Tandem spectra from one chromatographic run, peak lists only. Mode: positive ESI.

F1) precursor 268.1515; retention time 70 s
ABUNDANT [> 30 %]: 125.0455, 209.1106
LESS ABUNDANT [5–30 %]: 84.0508, 154.0515, 181.1133, 183.1287, 210.1126, 211.1253, 226.1379, 268.1515
LOW ABUNDANCE [≤ 5 %]: 70.0335, 112.0489, 126.0658, 153.0430

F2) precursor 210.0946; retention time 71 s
ABUNDANT [> 30 %]: 96.0154, 210.0944
LESS ABUNDANT [5–30 %]: 103.0278, 120.0546, 121.0517, 125.0448, 135.0677, 147.0690, 149.0842, 150.0686, 154.0504, 163.0652, 164.0855, 181.0781

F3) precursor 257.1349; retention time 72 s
ABUNDANT [> 30 %]: 84.0509, 100.0473, 110.0691, 126.0892, 130.0245, 229.1376
LESS ABUNDANT [5–30 %]: 84.0146, 86.0657, 98.0308, 100.0834, 110.0439, 134.0720, 165.1166, 211.1270

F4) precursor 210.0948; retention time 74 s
ABUNDANT [> 30 %]: 96.0156, 210.0943
LESS ABUNDANT [5–30 %]: 106.0384, 120.0546, 121.0491, 122.0688, 135.0670, 136.0516, 147.0670, 148.0537, 149.0824, 150.0681, 163.0632, 165.0826

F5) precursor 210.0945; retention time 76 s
ABUNDANT [> 30 %]: 96.0158, 210.0940
LESS ABUNDANT [5–30 %]: 95.0326, 112.0136, 120.0538, 122.0674, 135.0661, 147.0681, 149.0871, 150.0676, 153.0823, 163.0638, 164.0846, 166.0729

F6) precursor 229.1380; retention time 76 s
ABUNDANT [> 30 %]: 70.0328, 86.0666, 116.0442
LESS ABUNDANT [5–30 %]: 72.0490, 85.0095, 113.0814, 117.0471, 139.0634, 141.0784, 183.0702, 210.0577, 212.0184
LOW ABUNDANCE [≤ 5 %]: 113.0083, 149.0846

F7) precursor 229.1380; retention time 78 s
ABUNDANT [> 30 %]: 70.0331, 86.0664, 116.0439
LESS ABUNDANT [5–30 %]: 72.0493, 85.0098, 113.0809, 141.0793, 158.0052, 183.0701, 210.0577, 212.0200
LOW ABUNDANCE [≤ 5 %]: 84.0509, 127.0070, 139.0625

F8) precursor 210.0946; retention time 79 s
ABUNDANT [> 30 %]: 96.0158, 210.0944
LESS ABUNDANT [5–30 %]: 95.0316, 97.0180, 120.0532, 121.0517, 147.0737, 148.0535, 149.0851, 150.0695, 163.0652, 163.1013, 165.0807, 193.0817

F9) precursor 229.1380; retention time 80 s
ABUNDANT [> 30 %]: 70.0327, 86.0666, 116.0441
LESS ABUNDANT [5–30 %]: 72.0488, 85.0099, 105.0417, 113.0082, 113.0804, 127.0070, 141.0780, 149.0841, 183.0710, 210.0588, 212.0193

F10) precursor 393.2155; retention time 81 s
ABUNDANT [> 30 %]: 150.0684, 216.1054, 230.1223, 307.1538, 309.1694
LESS ABUNDANT [5–30 %]: 120.0545, 164.0853, 182.0970, 198.0938, 210.0948, 212.1104, 339.1815, 355.1774, 357.1922

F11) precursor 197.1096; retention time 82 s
ABUNDANT [> 30 %]: 83.0303, 134.0729, 197.1088
LESS ABUNDANT [5–30 %]: 70.0329, 84.0500, 100.0468, 106.0370, 108.0180, 122.0331, 124.0868, 134.0355, 135.0673, 139.0528, 154.0513

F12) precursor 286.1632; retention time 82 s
ABUNDANT [> 30 %]: 70.0329, 84.0514, 86.0671, 127.0612, 142.0987, 155.1312, 156.0509, 159.0709, 171.0679, 186.0829, 214.0794, 229.1383
LESS ABUNDANT [5–30 %]: 129.0789, 155.0587

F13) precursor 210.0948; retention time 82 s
ABUNDANT [> 30 %]: 96.0157
LESS ABUNDANT [5–30 %]: 84.0502, 120.0545, 134.0347, 147.0661, 210.0947
LOW ABUNDANCE [≤ 5 %]: 95.0316, 96.0523, 97.0182, 103.0248, 122.0552, 149.0842, 150.0751, 165.0814

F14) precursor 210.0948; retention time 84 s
ABUNDANT [> 30 %]: 96.0157
LESS ABUNDANT [5–30 %]: 95.0316, 120.0544, 121.0520, 146.0351, 147.0683, 150.0704, 163.1012, 164.0499, 165.0809, 210.0943
LOW ABUNDANCE [≤ 5 %]: 84.0503, 145.0568, 166.0664

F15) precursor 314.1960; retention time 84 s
ABUNDANT [> 30 %]: 70.0333, 84.0505, 157.0748, 201.1044, 208.0657, 210.0754, 215.1211, 224.0899, 229.1397
LESS ABUNDANT [5–30 %]: 86.0668, 98.0681, 126.0660, 142.0631, 280.0912

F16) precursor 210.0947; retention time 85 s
ABUNDANT [> 30 %]: 96.0157
LESS ABUNDANT [5–30 %]: 84.0501, 91.0244, 120.0543, 121.0510, 135.0683, 147.0673, 148.0533, 149.0843, 163.0646, 163.1018, 164.0484, 166.0642, 210.0942

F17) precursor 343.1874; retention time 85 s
ABUNDANT [> 30 %]: 70.0335, 86.0664, 141.0784, 143.0933, 155.0595, 173.0708, 229.1389, 309.1331
LESS ABUNDANT [5–30 %]: 84.0502, 152.0579, 166.0702, 211.0904, 211.1257, 343.1898

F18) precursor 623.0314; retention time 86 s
ABUNDANT [> 30 %]: 540.0034, 623.0316
LESS ABUNDANT [5–30 %]: 213.1055, 289.9315, 331.9429, 351.9500, 393.9640, 413.9697, 415.9674, 455.9818, 475.9919, 477.9829, 541.0046, 558.0133

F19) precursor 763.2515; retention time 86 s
ABUNDANT [> 30 %]: 487.1675, 763.2501
LESS ABUNDANT [5–30 %]: 400.1335, 469.1582, 488.1689, 727.2338, 728.2292, 745.2381, 746.2441
LOW ABUNDANCE [≤ 5 %]: 339.0769, 451.1452, 457.1592, 470.1587, 526.1823

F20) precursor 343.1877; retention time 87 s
ABUNDANT [> 30 %]: 70.0329, 86.0661, 141.0785, 173.0712, 229.1382, 343.1871
LESS ABUNDANT [5–30 %]: 84.0515, 143.0940, 155.0589, 169.0766, 211.0892, 211.1257, 267.1205, 309.1312

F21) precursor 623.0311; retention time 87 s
ABUNDANT [> 30 %]: 540.0022, 623.0322
LESS ABUNDANT [5–30 %]: 331.9438, 393.9634, 413.9695, 415.9646, 455.9823, 475.9894, 477.9854, 541.0051, 558.0131
LOW ABUNDANCE [≤ 5 %]: 289.9285, 353.9441, 457.9775

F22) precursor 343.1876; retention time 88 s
ABUNDANT [> 30 %]: 70.0334, 86.0664, 143.0944, 173.0711
LESS ABUNDANT [5–30 %]: 84.0507, 141.0794, 152.0584, 155.0594, 211.0908, 211.1268, 229.1372, 267.1186, 309.1313, 343.1910

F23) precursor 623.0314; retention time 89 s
ABUNDANT [> 30 %]: 540.0043, 623.0306
LESS ABUNDANT [5–30 %]: 331.9449, 351.9507, 393.9629, 413.9698, 415.9660, 455.9843, 475.9901, 477.9851, 541.0037, 558.0151
LOW ABUNDANCE [≤ 5 %]: 213.1053, 289.9300

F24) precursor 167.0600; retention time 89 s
ABUNDANT [> 30 %]: 108.0413, 121.0505, 122.0576
LESS ABUNDANT [5–30 %]: 79.0221, 80.0196, 84.9286, 94.0350, 103.0264, 107.0340, 120.0543, 123.0658, 134.0235, 149.0467, 167.0597

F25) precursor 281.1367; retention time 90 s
ABUNDANT [> 30 %]: 147.0686, 281.1369
LESS ABUNDANT [5–30 %]: 148.0728
LOW ABUNDANCE [≤ 5 %]: 84.0505, 120.0543, 130.0412, 132.0544

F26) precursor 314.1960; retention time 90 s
ABUNDANT [> 30 %]: 70.0332, 84.0506, 126.0663, 157.0752, 201.1041, 208.0657, 210.0733, 215.1212, 224.0898, 227.1011, 229.1385, 238.0714, 252.0869, 280.0886

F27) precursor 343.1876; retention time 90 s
ABUNDANT [> 30 %]: 70.0334, 86.0665, 143.0935, 173.0714
LESS ABUNDANT [5–30 %]: 84.0507, 152.0566, 155.0604, 184.0894, 211.1276, 229.1382, 254.1365, 267.1189, 309.1329, 343.1846

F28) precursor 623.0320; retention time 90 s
ABUNDANT [> 30 %]: 540.0034, 623.0316
LESS ABUNDANT [5–30 %]: 331.9418, 351.9540, 393.9625, 413.9715, 415.9635, 455.9818, 475.9870, 477.9857, 541.0057, 558.0150
LOW ABUNDANCE [≤ 5 %]: 125.9662, 457.9757

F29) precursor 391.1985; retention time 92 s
ABUNDANT [> 30 %]: 216.1056, 230.1222, 307.1531, 309.1684, 355.1767
LESS ABUNDANT [5–30 %]: 84.0505, 116.0430, 150.0686, 164.0857, 182.0975, 198.0957, 210.0949, 212.1103, 231.1259

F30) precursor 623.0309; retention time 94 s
ABUNDANT [> 30 %]: 540.0029, 623.0319
LESS ABUNDANT [5–30 %]: 331.9424, 351.9499, 393.9630, 413.9691, 415.9659, 455.9826, 475.9877, 477.9833, 541.0085, 558.0140
LOW ABUNDANCE [≤ 5 %]: 457.9797, 478.9817

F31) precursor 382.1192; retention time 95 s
ABUNDANT [> 30 %]: 114.0278, 131.0567
LESS ABUNDANT [5–30 %]: 86.0304, 116.0447, 120.0555, 132.0598, 139.0988, 156.0538, 166.0681, 167.0960, 249.0707, 285.1010, 331.1096, 380.1382

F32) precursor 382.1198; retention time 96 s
ABUNDANT [> 30 %]: 86.0301, 114.0284, 131.0567
LESS ABUNDANT [5–30 %]: 113.0441, 120.0543, 139.0983, 156.0536, 166.0653, 167.0971, 249.0727, 285.1008, 313.0963, 327.0781, 380.1732

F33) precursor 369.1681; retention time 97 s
ABUNDANT [> 30 %]: 127.0620, 175.1017, 197.0728, 350.1626
LESS ABUNDANT [5–30 %]: 84.0502, 86.0655, 107.0325, 116.0438, 126.0657, 155.0583, 173.0714, 193.1130, 197.1082, 198.0748

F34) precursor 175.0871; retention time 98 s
ABUNDANT [> 30 %]: 86.0664
LESS ABUNDANT [5–30 %]: 69.0380, 72.9519, 87.0716, 126.9813, 130.0402, 132.0216, 154.9782, 156.9741
LOW ABUNDANCE [≤ 5 %]: 99.9675, 101.9639, 121.9921, 128.9784, 129.0770

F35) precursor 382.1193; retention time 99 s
ABUNDANT [> 30 %]: 86.0296, 114.0284, 131.0572, 166.0651
LESS ABUNDANT [5–30 %]: 84.0518, 113.0454, 120.0542, 156.0534, 249.0694, 285.1031, 299.0791, 311.0833, 313.0962, 342.0574

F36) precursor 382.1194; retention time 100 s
ABUNDANT [> 30 %]: 86.0296, 114.0279, 120.0546, 131.0568, 166.0651, 249.0725
LESS ABUNDANT [5–30 %]: 84.0504, 132.0752, 156.0545, 208.0780, 281.0694, 285.1013, 299.0794, 313.0970

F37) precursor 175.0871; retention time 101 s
ABUNDANT [> 30 %]: 86.0664
LESS ABUNDANT [5–30 %]: 69.0379, 87.0709, 130.0404
LOW ABUNDANCE [≤ 5 %]: 70.0351, 99.9664, 117.0311, 121.9919, 126.9802, 129.0781, 132.0206, 133.0352, 154.9788, 158.0384

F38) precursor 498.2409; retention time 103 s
ABUNDANT [> 30 %]: 126.0660, 244.0813, 414.1960, 444.2060
LESS ABUNDANT [5–30 %]: 84.0502, 198.0727, 221.1107, 267.1204, 274.0941, 275.1238, 346.1675, 368.1885, 415.1987, 445.2142

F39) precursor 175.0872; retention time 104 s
ABUNDANT [> 30 %]: 86.0663
LESS ABUNDANT [5–30 %]: 69.0369, 87.0715, 130.0406
LOW ABUNDANCE [≤ 5 %]: 70.0313, 91.0250, 117.0309, 119.0321, 128.0240, 129.0763, 144.0566, 146.0363, 158.0357, 160.0555

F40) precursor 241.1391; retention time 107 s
ABUNDANT [> 30 %]: 70.0330, 166.0290
LESS ABUNDANT [5–30 %]: 84.0509, 103.0259, 107.0221, 120.0537, 147.0656, 148.0736, 151.0657, 167.0337, 172.0656, 177.0801, 239.1578, 241.1403

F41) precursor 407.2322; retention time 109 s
ABUNDANT [> 30 %]: 164.0856, 212.1103, 230.1224, 323.1856, 371.2081
LESS ABUNDANT [5–30 %]: 86.0657, 194.0988, 196.1137, 210.0936, 231.1245, 245.1699, 277.1764, 324.1875, 353.1974

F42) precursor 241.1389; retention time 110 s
ABUNDANT [> 30 %]: 70.0330, 166.0292
LESS ABUNDANT [5–30 %]: 84.0507, 91.0265, 94.0349, 103.0246, 120.0547, 130.0409, 146.0369, 147.0669, 197.0547, 223.0710, 239.1592, 241.1405

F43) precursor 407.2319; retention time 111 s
ABUNDANT [> 30 %]: 164.0854, 212.1105, 230.1222, 323.1852, 371.2086
LESS ABUNDANT [5–30 %]: 86.0664, 194.0984, 196.1147, 210.0950, 231.1261, 245.1711, 277.1780, 324.1888, 353.1974

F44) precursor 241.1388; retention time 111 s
ABUNDANT [> 30 %]: 70.0334, 166.0281
LESS ABUNDANT [5–30 %]: 71.0350, 84.0492, 86.0665, 103.0250, 105.0428, 110.0438, 130.0405, 150.0669, 170.0379, 197.0532, 221.0729, 241.1393

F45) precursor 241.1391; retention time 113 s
ABUNDANT [> 30 %]: 70.0333
LESS ABUNDANT [5–30 %]: 84.0514, 86.0671, 103.0268, 120.0549, 130.0424, 140.0268, 142.0266, 147.0658, 148.0851, 166.0257, 182.0775, 193.0803, 197.0531

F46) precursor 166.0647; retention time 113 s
ABUNDANT [> 30 %]: 103.0261, 120.0176, 120.0541
LESS ABUNDANT [5–30 %]: 84.9294, 95.0083, 96.0167, 106.0352, 121.0250, 121.0498, 122.0283, 123.0695, 134.0375, 149.0249, 164.0472

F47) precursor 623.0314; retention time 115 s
ABUNDANT [> 30 %]: 540.0033, 623.0308
LESS ABUNDANT [5–30 %]: 331.9439, 351.9492, 393.9641, 413.9715, 415.9644, 455.9821, 457.9781, 475.9889, 477.9850, 541.0032, 558.0134
LOW ABUNDANCE [≤ 5 %]: 289.9291

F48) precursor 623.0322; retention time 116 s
ABUNDANT [> 30 %]: 477.9848, 540.0025, 623.0314
LESS ABUNDANT [5–30 %]: 331.9437, 393.9630, 413.9709, 415.9661, 455.9832, 475.9880, 541.0049, 558.0138
LOW ABUNDANCE [≤ 5 %]: 289.9300, 351.9505, 478.9841

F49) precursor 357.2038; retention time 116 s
ABUNDANT [> 30 %]: 84.0503, 86.0664, 98.0678, 163.0636, 169.1483, 175.0654, 197.1451
LESS ABUNDANT [5–30 %]: 147.0677, 180.0860, 197.1093, 200.0776, 215.1225, 271.1528, 297.1304

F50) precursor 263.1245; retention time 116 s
ABUNDANT [> 30 %]: 120.0547
LESS ABUNDANT [5–30 %]: 70.0332, 84.0500, 86.0663, 103.0263, 116.0445, 130.0389, 132.0203, 148.0279, 149.0835, 157.0534, 158.0366, 166.0401, 175.0665

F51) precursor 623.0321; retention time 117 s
ABUNDANT [> 30 %]: 540.0032, 623.0309
LESS ABUNDANT [5–30 %]: 331.9439, 393.9627, 413.9708, 415.9651, 455.9807, 475.9888, 477.9852, 541.0070, 558.0139
LOW ABUNDANCE [≤ 5 %]: 289.9302, 351.9514, 457.9781

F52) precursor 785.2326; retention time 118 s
ABUNDANT [> 30 %]: 785.2319
LESS ABUNDANT [5–30 %]: 145.0257, 163.0387, 725.2069, 737.2051, 755.2166, 756.2252, 763.2471, 767.2188, 768.2220
LOW ABUNDANCE [≤ 5 %]: 707.2051, 726.2170, 745.2408, 764.2583

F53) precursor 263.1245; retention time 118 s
ABUNDANT [> 30 %]: 120.0544
LESS ABUNDANT [5–30 %]: 70.0337, 91.0249, 103.0262, 116.0438, 121.0578, 130.0399, 132.0186, 148.0280, 149.0848, 157.0536, 158.0379, 166.0404, 175.0663

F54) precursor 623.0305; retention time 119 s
ABUNDANT [> 30 %]: 477.9847, 540.0038, 623.0311
LESS ABUNDANT [5–30 %]: 331.9454, 351.9504, 393.9646, 413.9693, 415.9648, 455.9822, 475.9890, 541.0035, 558.0158
LOW ABUNDANCE [≤ 5 %]: 289.9289, 457.9780

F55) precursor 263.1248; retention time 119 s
ABUNDANT [> 30 %]: 120.0549
LESS ABUNDANT [5–30 %]: 70.0327, 84.0503, 91.0259, 116.0442, 121.0571, 130.0401, 132.0197, 157.0540, 158.0381, 166.0391, 174.0924, 175.0655
LOW ABUNDANCE [≤ 5 %]: 215.0836

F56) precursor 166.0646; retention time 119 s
ABUNDANT [> 30 %]: 103.0262, 120.0549
LESS ABUNDANT [5–30 %]: 84.9294, 91.0241, 104.0280, 107.0231, 109.0480, 121.0555, 122.0583, 123.0653, 136.0519, 164.0485, 164.0725, 166.0622

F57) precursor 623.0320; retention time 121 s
ABUNDANT [> 30 %]: 540.0034, 623.0319
LESS ABUNDANT [5–30 %]: 331.9427, 351.9507, 393.9630, 413.9710, 415.9684, 455.9832, 475.9900, 477.9848, 541.0082, 558.0163
LOW ABUNDANCE [≤ 5 %]: 457.9789, 478.9831

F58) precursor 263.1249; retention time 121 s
ABUNDANT [> 30 %]: 120.0547
LESS ABUNDANT [5–30 %]: 70.0338, 103.0262, 116.0441, 121.0569, 130.0403, 149.0849, 157.0538, 158.0376, 175.0668
LOW ABUNDANCE [≤ 5 %]: 84.0511, 132.0184, 135.0662, 174.0913

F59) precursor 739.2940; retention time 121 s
ABUNDANT [> 30 %]: 277.0699, 346.0930, 364.1033, 433.1302, 591.2048, 609.2161, 739.2917
LESS ABUNDANT [5–30 %]: 145.0267, 249.0714, 365.1052, 423.1474, 451.1406, 468.1677, 610.2173

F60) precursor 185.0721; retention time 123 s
ABUNDANT [> 30 %]: 85.0097, 139.0625
LESS ABUNDANT [5–30 %]: 83.0281, 84.0501, 94.0364, 97.0112, 110.0427, 115.0284, 138.0693, 140.0639, 169.0528
LOW ABUNDANCE [≤ 5 %]: 124.0509, 157.0532, 168.0249

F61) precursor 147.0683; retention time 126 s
ABUNDANT [> 30 %]: 131.0362, 132.0431, 147.0686
LESS ABUNDANT [5–30 %]: 91.0261, 120.0551, 128.0248, 133.0475, 145.0518
LOW ABUNDANCE [≤ 5 %]: 93.0384, 105.0173, 106.0380, 117.0300, 121.0548, 129.0179

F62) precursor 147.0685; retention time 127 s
ABUNDANT [> 30 %]: 131.0358, 132.0435, 147.0688
LESS ABUNDANT [5–30 %]: 120.0546, 128.0240, 133.0465, 145.0529
LOW ABUNDANCE [≤ 5 %]: 91.0256, 103.0254, 104.0223, 105.0221, 106.0379, 118.0386, 129.0219

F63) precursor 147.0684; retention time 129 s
ABUNDANT [> 30 %]: 131.0353, 132.0434, 147.0684
LESS ABUNDANT [5–30 %]: 120.0550, 133.0464, 145.0526
LOW ABUNDANCE [≤ 5 %]: 77.0066, 91.0255, 93.0383, 104.0240, 117.0300, 118.0376, 128.0237, 129.0226

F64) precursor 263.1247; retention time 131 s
ABUNDANT [> 30 %]: 120.0550
LESS ABUNDANT [5–30 %]: 70.0330, 103.0262, 116.0444, 121.0581, 130.0405, 136.0381, 157.0535, 158.0377, 175.0660
LOW ABUNDANCE [≤ 5 %]: 118.8945, 132.0203, 136.9069, 154.9189

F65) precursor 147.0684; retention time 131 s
ABUNDANT [> 30 %]: 131.0354, 132.0428, 147.0684
LESS ABUNDANT [5–30 %]: 91.0241, 104.0224, 120.0554, 133.0463, 145.0522
LOW ABUNDANCE [≤ 5 %]: 84.0505, 93.0421, 103.0276, 105.0172, 117.0320, 128.0265

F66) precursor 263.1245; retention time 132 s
ABUNDANT [> 30 %]: 120.0546
LESS ABUNDANT [5–30 %]: 70.0327, 103.0265, 116.0441, 121.0578, 130.0407, 132.0191, 136.0375, 136.9069, 157.0538, 158.0377, 175.0656
LOW ABUNDANCE [≤ 5 %]: 135.0676, 154.9196

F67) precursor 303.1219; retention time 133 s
ABUNDANT [> 30 %]: 195.0729, 285.1096
LESS ABUNDANT [5–30 %]: 98.0686, 144.0785, 196.0763, 207.0731
LOW ABUNDANCE [≤ 5 %]: 206.0659, 208.0802, 221.0898, 224.0779, 225.0851, 267.0981, 286.1138, 303.1224

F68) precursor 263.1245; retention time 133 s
ABUNDANT [> 30 %]: 120.0548
LESS ABUNDANT [5–30 %]: 70.0330, 103.0263, 116.0443, 121.0580, 136.0372, 136.9070, 154.9193, 157.0544, 158.0378, 175.0652
LOW ABUNDANCE [≤ 5 %]: 118.8942, 130.0399, 172.9310

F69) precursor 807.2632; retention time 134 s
ABUNDANT [> 30 %]: 136.0374, 404.1259
LESS ABUNDANT [5–30 %]: 212.9982, 405.1283
LOW ABUNDANCE [≤ 5 %]: 137.0403, 269.0648, 406.1306

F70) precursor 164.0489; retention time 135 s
ABUNDANT [> 30 %]: 120.0186, 121.0262, 164.0493
LESS ABUNDANT [5–30 %]: 91.0247, 95.0077, 108.0173, 117.0308, 118.0372, 122.0339, 134.0352, 136.0516, 146.0365, 149.0236
LOW ABUNDANCE [≤ 5 %]: 96.0149

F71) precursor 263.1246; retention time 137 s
ABUNDANT [> 30 %]: 120.0549
LESS ABUNDANT [5–30 %]: 70.0331, 103.0264, 116.0441, 121.0587, 157.0541, 158.0381, 175.0658
LOW ABUNDANCE [≤ 5 %]: 93.0401, 130.0399, 132.0190, 135.0673

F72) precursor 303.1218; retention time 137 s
ABUNDANT [> 30 %]: 195.0730, 285.1108
LESS ABUNDANT [5–30 %]: 196.0762, 207.0733, 225.0854, 303.1219
LOW ABUNDANCE [≤ 5 %]: 143.0944, 144.0788, 156.0579, 206.0662, 208.0800, 224.0777, 267.0985, 286.1138

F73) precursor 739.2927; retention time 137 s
ABUNDANT [> 30 %]: 249.0728, 277.0688, 346.0941, 364.1060, 433.1290, 451.1413, 591.2047, 609.2142, 610.2177, 739.2925
LESS ABUNDANT [5–30 %]: 246.0934, 423.1458, 468.1687, 581.2189

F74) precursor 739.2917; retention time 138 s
ABUNDANT [> 30 %]: 163.0382, 249.0720, 277.0690, 346.0930, 364.1053, 433.1297, 451.1404, 591.2026, 609.2142, 739.2919
LESS ABUNDANT [5–30 %]: 423.1455, 468.1693, 592.2064, 610.2170

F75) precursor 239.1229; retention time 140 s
ABUNDANT [> 30 %]: 175.1021, 221.1109
LESS ABUNDANT [5–30 %]: 107.0329, 119.0343, 133.0515, 134.0717, 147.0687, 176.1056, 222.1146
LOW ABUNDANCE [≤ 5 %]: 106.0373, 148.0893, 193.0772, 221.0740, 237.1434

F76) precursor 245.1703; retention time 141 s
ABUNDANT [> 30 %]: 84.0498, 86.0666, 102.0635, 103.0260
LESS ABUNDANT [5–30 %]: 79.0225, 81.0395, 96.0152, 107.0212, 120.0544, 123.0906, 131.0244, 132.0559, 198.0732, 199.0839

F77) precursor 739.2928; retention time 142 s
ABUNDANT [> 30 %]: 163.0383, 249.0715, 277.0686, 346.0938, 364.1055, 433.1298, 451.1402, 591.2028, 609.2148, 739.2914
LESS ABUNDANT [5–30 %]: 246.0937, 423.1451, 468.1674, 610.2171

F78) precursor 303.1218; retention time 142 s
ABUNDANT [> 30 %]: 195.0730, 285.1096
LESS ABUNDANT [5–30 %]: 84.0504, 112.0489, 162.0701, 188.0524, 196.0755, 207.0742, 208.0795, 211.0697, 225.0857, 303.1219
LOW ABUNDANCE [≤ 5 %]: 144.0577, 283.0956

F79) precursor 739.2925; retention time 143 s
ABUNDANT [> 30 %]: 163.0384, 249.0725, 277.0687, 346.0940, 364.1064, 433.1302, 451.1414, 591.2036, 609.2150, 739.2924
LESS ABUNDANT [5–30 %]: 415.1175, 423.1433, 468.1682, 610.2169

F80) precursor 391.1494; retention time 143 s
ABUNDANT [> 30 %]: 214.0800, 260.0882, 391.1498
LESS ABUNDANT [5–30 %]: 70.0335, 84.0501, 86.0665, 120.0554, 159.0688, 215.0824, 230.1201, 245.0996, 259.1004, 261.0935, 357.1578

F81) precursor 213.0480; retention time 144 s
ABUNDANT [> 30 %]: 167.0393, 185.0513
LESS ABUNDANT [5–30 %]: 140.0255, 168.0423, 186.0547
LOW ABUNDANCE [≤ 5 %]: 141.0297, 195.0369, 213.0483

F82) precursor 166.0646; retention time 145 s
ABUNDANT [> 30 %]: 103.0264, 115.0276, 120.0547, 140.0258
LESS ABUNDANT [5–30 %]: 77.0072, 91.0246, 105.0172, 113.0112, 121.0539, 122.0577, 130.0404, 132.0560, 137.0817, 142.0409

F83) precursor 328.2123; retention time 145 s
ABUNDANT [> 30 %]: 70.0331, 215.1212, 229.1386
LESS ABUNDANT [5–30 %]: 72.0486, 84.0507, 86.0668, 116.0439, 120.0553, 156.0562, 169.1122, 183.0382, 183.1294, 216.1241, 230.1428

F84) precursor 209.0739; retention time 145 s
ABUNDANT [> 30 %]: 107.0219, 120.0548, 134.0355, 162.0335
LESS ABUNDANT [5–30 %]: 103.0266, 108.0251, 120.0189, 121.0026, 121.0547, 135.0389, 149.0841, 163.1015
LOW ABUNDANCE [≤ 5 %]: 106.0379, 185.0504

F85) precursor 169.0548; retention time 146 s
ABUNDANT [> 30 %]: 169.0550
LESS ABUNDANT [5–30 %]: 115.0278, 142.0414
LOW ABUNDANCE [≤ 5 %]: 116.0304, 130.0409, 140.0252, 141.0331, 143.0454, 167.0386

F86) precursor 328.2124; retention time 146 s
ABUNDANT [> 30 %]: 70.0330, 215.1215, 229.1384
LESS ABUNDANT [5–30 %]: 72.0487, 84.0508, 86.0667, 120.0550, 169.1117, 183.0384, 183.1305, 185.1451, 197.1094, 213.1065, 230.1424

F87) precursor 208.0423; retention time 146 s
ABUNDANT [> 30 %]: 107.0217, 121.0028, 134.0358, 162.0329
LESS ABUNDANT [5–30 %]: 106.0373, 108.0244, 120.0188, 120.0548, 135.0396, 149.0845, 208.0421
LOW ABUNDANCE [≤ 5 %]: 161.0854, 163.0371, 163.1015

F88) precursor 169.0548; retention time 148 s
ABUNDANT [> 30 %]: 169.0550
LESS ABUNDANT [5–30 %]: 115.0278, 142.0414
LOW ABUNDANCE [≤ 5 %]: 116.0299, 140.0255, 141.0332, 143.0439, 167.0394

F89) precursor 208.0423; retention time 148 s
ABUNDANT [> 30 %]: 107.0219, 121.0025, 134.0357, 162.0331
LESS ABUNDANT [5–30 %]: 108.0257, 120.0184, 135.0383, 149.0838, 208.0421
LOW ABUNDANCE [≤ 5 %]: 122.0054, 133.0275, 137.0832, 163.0366, 163.1009

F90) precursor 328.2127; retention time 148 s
ABUNDANT [> 30 %]: 70.0331, 215.1217, 229.1385
LESS ABUNDANT [5–30 %]: 72.0490, 84.0505, 86.0665, 116.0451, 152.0112, 169.1131, 183.0395, 183.1286, 191.0623, 192.0658, 230.1416

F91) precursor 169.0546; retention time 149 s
ABUNDANT [> 30 %]: 169.0549
LESS ABUNDANT [5–30 %]: 115.0277, 142.0415
LOW ABUNDANCE [≤ 5 %]: 116.0300, 140.0258, 141.0328, 143.0445, 167.0395

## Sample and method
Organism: Amycolatopsis sp. AA4
Acquired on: impact HD
Genome: CP024894
Strain: AA4
Extract: 50% methanol in water
Medium: ISP2 agar
Method: C18 reversed phase, positive ESI, Q-TOF (impact HD)
Time: 4 days
Project: Amycolatopsis sp AA4 - small dataset
Repository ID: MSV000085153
